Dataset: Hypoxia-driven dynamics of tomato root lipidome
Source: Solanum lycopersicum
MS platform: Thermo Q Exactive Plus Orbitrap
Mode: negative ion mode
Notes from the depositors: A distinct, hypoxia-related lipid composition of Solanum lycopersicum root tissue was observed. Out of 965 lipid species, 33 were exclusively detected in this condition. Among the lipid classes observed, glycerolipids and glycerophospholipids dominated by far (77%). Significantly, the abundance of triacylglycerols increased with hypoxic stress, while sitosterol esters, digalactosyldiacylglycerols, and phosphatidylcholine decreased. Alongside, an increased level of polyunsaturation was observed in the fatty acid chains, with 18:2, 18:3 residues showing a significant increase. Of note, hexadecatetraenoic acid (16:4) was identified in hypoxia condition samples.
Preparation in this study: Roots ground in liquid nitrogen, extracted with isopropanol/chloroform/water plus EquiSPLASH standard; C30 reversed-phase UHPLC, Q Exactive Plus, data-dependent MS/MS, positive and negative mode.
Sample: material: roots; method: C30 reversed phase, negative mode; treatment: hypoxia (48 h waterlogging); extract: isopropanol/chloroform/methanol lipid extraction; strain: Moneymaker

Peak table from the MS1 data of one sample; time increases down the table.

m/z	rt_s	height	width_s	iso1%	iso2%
179.0991	75	2.8e5	8	-	-
293.1011	75	2.3e5	21	-	-
217.0810	75	1.8e5	8	-	-
305.9699	75	1.7e5	8	-	-
291.1373	75	1.7e5	6	-	-
314.7663	75	1.6e5	6	-	-
312.7691	75	1.4e5	6	-	-
207.8363	75	1.2e5	10	-	-
295.8670	75	1.1e5	6	-	-
241.1807	75	9.2e4	10	-	-
179.0833	75	7.7e4	14	-	-
369.1532	76	3.4e5	16	-	-
239.0671	76	2.0e5	22	-	-
134.8641	76	1.7e5	10	-	-
405.2761	76	1.6e5	6	-	-
196.9213	76	1.6e5	370	-	-
312.1458	76	1.5e5	11	-	-
205.8391	76	1.3e5	10	-	-
135.9013	76	1.0e5	8	-	-
253.1809	76	9.3e4	24	-	-
150.9334	76	8.9e4	61	-	-
314.0019	76	8.8e4	5	-	-
134.8739	76	7.8e4	8	-	-
325.2386	76	7.7e4	22	-	-
322.7980	76	7.3e4	11	-	-
208.0976	76	6.3e4	17	-	-
129.8781	76	6.0e4	8	-	-
554.1699	78	3.8e5	9	-	-
334.1661	78	1.9e5	9	-	-
293.1401	78	1.7e5	8	-	-
430.1641	78	1.7e5	8	-	-
454.1304	78	1.6e5	26	-	-
148.9380	78	1.6e5	180	-	-
426.1385	78	1.5e5	6	-	-
163.8965	78	1.5e5	26	-	-
277.8749	78	1.0e5	14	-	-
173.8683	78	9.2e4	11	-	-
178.8643	78	6.8e4	6	-	-
180.8614	78	6.0e4	16	-	-
269.1761	80	2.4e5	11	-	-
332.8268	80	8.2e4	32	-	-
189.0075	81	6.3e4	48	-	-
146.9221	83	5.6e5	13	11	-
324.0305	84	8.9e4	16	-	-
190.9277	86	2.4e5	153	-	-
179.1004	86	1.6e5	6	-	-
115.9594	86	1.5e5	25	-	-
277.1447	86	1.1e5	24	-	-
262.0304	86	1.1e5	16	-	-
156.8939	86	7.7e4	49	-	-
116.9680	86	6.6e4	14	-	-
101.9400	87	2.7e5	19	-	-
112.9801	87	1.3e5	33	-	-
116.9230	87	7.4e4	13	-	-
195.9305	87	7.2e4	38	-	-
396.0883	89	9.0e4	24	-	-
207.0506	89	7.9e4	30	-	-
301.0750	89	6.9e4	18	-	-
350.0466	89	6.4e4	18	-	-
112.9979	89	6.4e4	13	-	-
361.2137	89	5.5e4	10	-	-
115.8788	91	1.8e5	22	-	-
144.8655	91	1.1e5	25	-	-
116.8858	91	1.1e5	32	-	-
298.1565	91	6.9e4	16	-	-
132.8722	91	5.7e4	30	-	-
257.0488	92	5.7e5	19	11	-
302.0465	92	4.6e5	18	-	-
115.9150	92	1.9e5	13	-	-
315.2542	92	1.4e5	33	-	-
286.0516	92	8.4e4	11	-	-
132.9151	92	5.8e4	41	-	-
173.9254	94	5.9e5	18	-	-
101.9400	94	3.7e5	225	-	-
421.2269	94	3.5e5	11	20	-
134.9206	94	2.6e5	29	-	-
258.0567	94	1.1e5	16	-	-
129.9351	94	9.2e4	16	-	-
346.0727	94	9.2e4	19	-	-
174.9255	94	7.4e4	14	-	-
154.9318	94	5.5e4	11	-	-
353.2007	95	2.8e5	13	14	-
481.2022	95	1.6e5	8	-	-
144.9276	95	1.3e5	57	-	-
187.9259	95	1.1e5	99	-	-
144.9276	95	9.3e4	27	-	-
128.9737	95	6.6e4	48	-	-
145.9256	97	2.9e5	258	-	-
113.0232	97	1.7e5	18	-	-
162.9302	97	9.7e4	41	-	-
540.1173	97	6.8e4	24	-	-
152.9774	97	5.9e4	43	-	-
112.0027	97	5.8e4	46	-	-
147.9201	99	4.7e5	294	-	-
342.8552	99	4.0e5	83	-	-
180.9727	99	3.0e5	51	-	-
351.2212	99	2.1e5	8	-	-
154.9732	99	1.4e5	57	-	-
271.2281	99	1.1e5	46	-	-
314.8609	99	1.1e5	8	-	-
182.9879	99	9.7e4	96	-	-
323.2231	99	9.0e4	41	-	-
267.1968	99	9.0e4	24	-	-
362.9707	99	9.0e4	25	-	-
392.2447	99	7.6e4	13	-	-
176.9124	99	7.1e4	30	-	-
149.0233	99	6.9e4	40	-	-
100.9286	99	6.0e4	21	-	-
314.0859	99	5.5e4	13	-	-
235.9259	100	4.9e5	137	-	-
341.8574	100	3.4e5	81	-	-
441.1960	100	2.9e5	21	19	-
316.0621	100	2.7e5	19	-	-
101.9227	100	2.3e5	336	-	-
217.8535	100	1.7e5	212	-	-
339.2331	100	1.7e5	29	-	-
151.9879	100	1.6e5	178	-	-
541.1022	100	1.6e5	32	37	-
314.9681	100	1.6e5	14	-	-
340.8598	100	1.5e5	54	-	-
317.1332	100	1.4e5	21	-	-
343.8529	100	1.2e5	56	-	-
158.9089	100	1.2e5	40	-	-
323.1866	100	9.6e4	13	-	-
438.2500	100	6.9e4	11	-	-
335.1502	100	6.4e4	29	-	-
339.2178	100	6.4e4	26	-	-
100.8990	100	6.1e4	32	-	-
206.8828	100	5.8e4	14	-	-
216.8534	102	6.1e5	446	-	-
146.9223	102	5.0e5	134	-	-
297.1709	102	2.0e5	24	-	-
249.9782	102	1.9e5	30	-	-
161.9345	102	8.9e4	35	-	-
294.2157	102	8.5e4	13	-	-
490.7866	102	7.6e4	13	-	-
475.2663	102	7.5e4	27	-	-
275.1687	102	6.3e4	11	-	-
188.8869	102	5.9e4	46	-	-
134.9206	103	3.6e5	11	-	-
115.9599	103	2.5e5	16	-	-
119.9230	103	2.5e5	236	-	-
215.8455	103	1.9e5	108	-	-
128.9273	103	1.8e5	65	-	-
397.2265	103	1.6e5	10	-	-
159.0395	103	1.4e5	16	-	-
229.1807	103	1.1e5	19	-	-
116.9307	103	9.8e4	135	-	-
132.9276	103	7.4e4	13	-	-
228.9939	103	7.1e4	96	-	-
225.8971	103	6.6e4	27	-	-
115.9074	103	6.0e4	65	-	-
299.2230	103	5.8e4	29	-	-
131.9144	105	4.6e5	327	15	-
148.9178	105	3.6e5	253	-	-
271.0646	105	3.5e5	21	-	-
291.1967	105	2.6e5	22	28	-
115.9235	105	2.5e5	56	-	-
171.1018	105	2.1e5	37	-	-
116.9680	105	1.3e5	45	-	-
198.9216	105	9.7e4	75	-	-
352.0931	105	8.3e4	21	-	-
132.9717	105	7.5e4	43	-	-
393.2496	105	6.7e4	26	-	-
100.9652	105	6.6e4	21	-	-
107.9250	105	6.3e4	76	-	-
160.9729	107	6.8e5	38	-	-
295.2279	107	4.2e5	32	-	-
160.9174	107	3.1e5	27	-	-
562.3153	107	2.5e5	32	25	-
134.9265	107	1.4e5	67	-	-
423.2755	107	9.8e4	33	-	-
160.8917	107	8.6e4	41	-	-
441.2530	107	8.4e4	11	-	-
216.8793	107	6.5e4	40	-	-
104.9276	107	5.9e4	43	-	-
255.1966	107	5.9e4	21	-	-
436.1199	107	5.5e4	21	-	-
312.1723	108	2.3e5	21	-	-
206.9722	108	1.5e5	48	-	-
415.3181	108	1.0e5	16	-	-
341.2336	108	7.2e4	32	-	-
335.0959	108	5.7e4	19	-	-
130.9278	110	6.0e5	61	-	-
115.8787	110	2.5e5	16	-	-
144.8653	110	1.3e5	35	-	-
158.9093	110	1.3e5	14	-	-
116.8859	110	1.2e5	16	-	-
100.8994	110	6.4e4	24	-	-
115.9064	110	6.4e4	43	-	-
132.8725	110	6.3e4	26	-	-
115.9308	110	6.2e4	40	-	-
144.9163	111	1.7e5	116	-	-
380.0935	111	1.4e5	22	-	-
178.9769	111	1.0e5	49	-	-
183.0113	111	9.0e4	16	-	-
200.9189	111	6.1e4	25	-	-
351.0908	113	3.8e5	24	-	-
134.9206	113	3.5e5	32	-	-
160.9783	113	2.6e5	37	-	-
